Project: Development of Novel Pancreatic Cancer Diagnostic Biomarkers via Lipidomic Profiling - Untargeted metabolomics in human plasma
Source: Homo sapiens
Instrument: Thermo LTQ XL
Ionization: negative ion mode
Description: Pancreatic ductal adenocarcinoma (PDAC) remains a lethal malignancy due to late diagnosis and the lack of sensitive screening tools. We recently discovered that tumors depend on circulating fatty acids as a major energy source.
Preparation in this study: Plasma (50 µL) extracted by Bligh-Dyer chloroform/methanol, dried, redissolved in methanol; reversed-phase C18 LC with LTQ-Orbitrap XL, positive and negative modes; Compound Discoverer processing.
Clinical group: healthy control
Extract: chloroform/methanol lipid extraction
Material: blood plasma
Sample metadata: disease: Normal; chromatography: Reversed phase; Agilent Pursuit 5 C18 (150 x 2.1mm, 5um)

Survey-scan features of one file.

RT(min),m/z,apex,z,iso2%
8.91,181.0,9.8e4,-,-
8.91,249.0,9.3e4,-,-
8.91,316.9,3.6e4,-,-
8.91,157.0,2.4e4,-,-
8.91,130.0,2.1e4,-,-
8.91,239.0,1.9e4,-,-
8.91,170.9,1.3e4,-,-
8.95,159.1,2.0e4,-,-
8.95,175.0,1.5e4,-,-
8.95,201.1,1.5e4,-,-
9.08,803.6,5.5e4,1,-
9.20,159.1,1.3e4,-,-
9.20,219.0,1.0e4,-,-
9.21,111.0,1.9e4,-,-
9.29,832.6,5.4e4,1,-
9.29,129.0,2.1e4,-,-
9.32,91.0,1.8e4,-,-
9.33,829.6,3.5e4,1,-
9.34,856.7,2.1e4,-,-
9.40,855.7,4.2e4,-,-
9.47,638.6,2.6e4,-,-
9.58,173.1,5.0e4,-,-
9.58,157.0,2.3e4,-,-
9.58,215.2,1.3e4,-,-
9.64,159.1,2.1e4,-,-
9.64,306.9,1.8e4,-,-
9.68,145.1,2.5e4,-,-
9.68,105.0,1.6e4,-,-
9.71,384.9,1.7e4,-,-
9.72,664.6,2.6e4,-,-
9.75,159.1,2.0e4,-,-
9.80,690.6,3.2e4,-,-
9.84,242.9,1.4e4,-,-
9.89,817.6,1.8e4,-,-
10.06,201.1,2.3e4,-,-
10.06,293.2,1.6e4,-,-
10.06,215.2,1.5e4,-,-
10.08,306.9,1.7e4,-,-
10.08,138.0,1.7e4,-,-
10.25,229.2,1.7e4,-,-
10.39,242.9,2.3e4,-,-
10.40,249.0,1.8e5,-,-
10.40,181.0,1.5e5,-,-
10.40,316.9,8.7e4,-,-
10.40,175.0,4.6e4,-,-
10.40,344.0,2.9e4,-,-
10.40,384.9,2.9e4,-,-
10.40,187.1,2.9e4,-,-
10.40,306.9,2.8e4,-,-
10.40,227.0,2.6e4,-,-
10.40,170.9,2.5e4,-,-
10.42,105.0,2.0e4,-,-
10.43,113.0,5.8e5,-,-
10.43,103.0,5.8e4,-,-
10.43,130.0,4.5e4,-,-
10.43,238.9,4.3e4,-,-
10.51,138.0,1.8e4,-,-
10.58,678.6,1.6e4,-,-
10.62,831.7,6.7e4,-,-
10.66,111.0,2.1e4,-,-
10.69,857.7,8.4e4,1,16
10.69,832.7,3.4e4,1,-
10.70,91.0,2.2e4,-,-
10.70,129.0,2.1e4,-,-
10.70,127.0,1.3e4,-,-
10.71,233.2,1.1e4,-,-
10.88,138.0,1.7e4,-,-
10.92,201.1,1.5e4,-,-
11.15,666.6,7.1e4,1,-
11.15,692.6,5.9e4,1,-
11.15,656.6,2.6e4,-,-
11.21,682.6,2.2e4,-,-
11.35,145.1,1.5e4,-,-
11.40,138.0,1.5e4,-,-
11.46,306.9,2.7e4,-,-
11.46,105.0,2.2e4,-,-
11.56,692.6,3.1e4,-,-
11.66,187.1,2.2e4,-,-
11.68,138.0,1.6e4,-,-
11.72,845.7,2.8e4,-,-
11.72,201.1,1.6e4,-,-
11.74,145.1,1.9e4,-,-
12.21,316.9,9.6e4,-,-
12.21,130.0,6.8e4,-,-
12.21,680.6,4.0e4,-,-
12.21,384.9,3.7e4,-,-
12.21,306.9,3.3e4,-,-
12.21,105.0,2.8e4,-,-
12.21,670.6,2.3e4,-,-
12.21,157.0,2.1e4,-,-
12.54,145.1,1.9e4,-,-
12.65,201.1,1.9e4,-,-
12.70,138.0,1.6e4,-,-
12.71,187.1,2.4e4,-,-
12.71,229.2,1.4e4,-,-
12.71,344.0,1.4e4,-,-
12.80,859.7,3.6e4,-,-
12.88,860.7,1.8e4,-,-
12.92,159.1,1.8e4,-,-
12.92,229.2,1.6e4,-,-
13.22,240.9,1.7e4,-,-
13.46,694.6,8.2e4,1,-
13.46,684.6,5.8e4,1,-
13.46,711.6,3.1e4,-,-
13.55,240.9,2.1e4,-,-
13.66,157.0,1.6e4,-,-
14.87,201.1,1.7e4,-,-
15.06,201.1,1.6e4,-,-
15.21,159.1,2.0e4,-,-
15.27,187.1,2.5e4,-,-
15.27,233.2,1.6e4,-,-
15.44,145.1,2.0e4,-,-
15.52,201.1,1.6e4,-,-
16.12,147.0,2.0e4,-,-
16.99,139.0,2.1e4,-,-
17.18,119.9,3.8e4,-,-
17.25,147.0,7.9e4,-,-
17.36,344.0,3.4e4,-,-
17.42,306.9,8.8e4,-,-
17.43,238.9,1.3e5,-,-
17.44,105.0,5.3e4,-,-
17.47,384.9,1.2e5,-,-
17.48,249.0,5.2e5,-,-
17.48,316.9,2.8e5,-,-
17.48,170.9,6.0e4,-,-
17.49,362.9,8.1e4,-,-
17.49,378.9,7.0e4,-,-
17.56,295.0,1.3e5,-,-
17.57,227.0,3.0e5,-,-
17.58,159.0,5.4e5,1,16
17.58,273.0,7.5e4,-,-
17.59,288.9,1.6e5,-,-
17.60,304.9,9.5e4,-,-
17.60,148.9,8.4e4,-,-
17.60,216.9,7.2e4,-,-
17.63,242.9,3.9e5,-,-
17.63,310.9,1.6e5,-,-
17.63,232.9,9.2e4,-,-
17.63,191.9,7.2e4,-,-
17.71,91.0,1.9e5,-,-
17.71,129.0,6.2e4,-,-
17.73,344.0,1.3e5,-,-
17.88,147.0,1.4e5,-,-
18.16,119.9,8.4e4,-,-
18.42,97.0,5.2e4,-,-
18.44,91.0,3.6e5,-,-
18.59,119.9,5.3e4,-,-
18.83,91.0,4.6e5,-,-
18.93,89.0,5.6e4,-,-
19.05,91.0,7.2e5,-,-
19.05,306.9,7.6e4,-,-
19.05,232.9,7.2e4,-,-
19.12,91.0,4.1e5,-,-
19.37,91.0,5.1e5,-,-
19.54,157.0,4.6e4,-,-
19.59,91.0,5.1e5,-,-
19.59,306.9,6.3e4,-,-
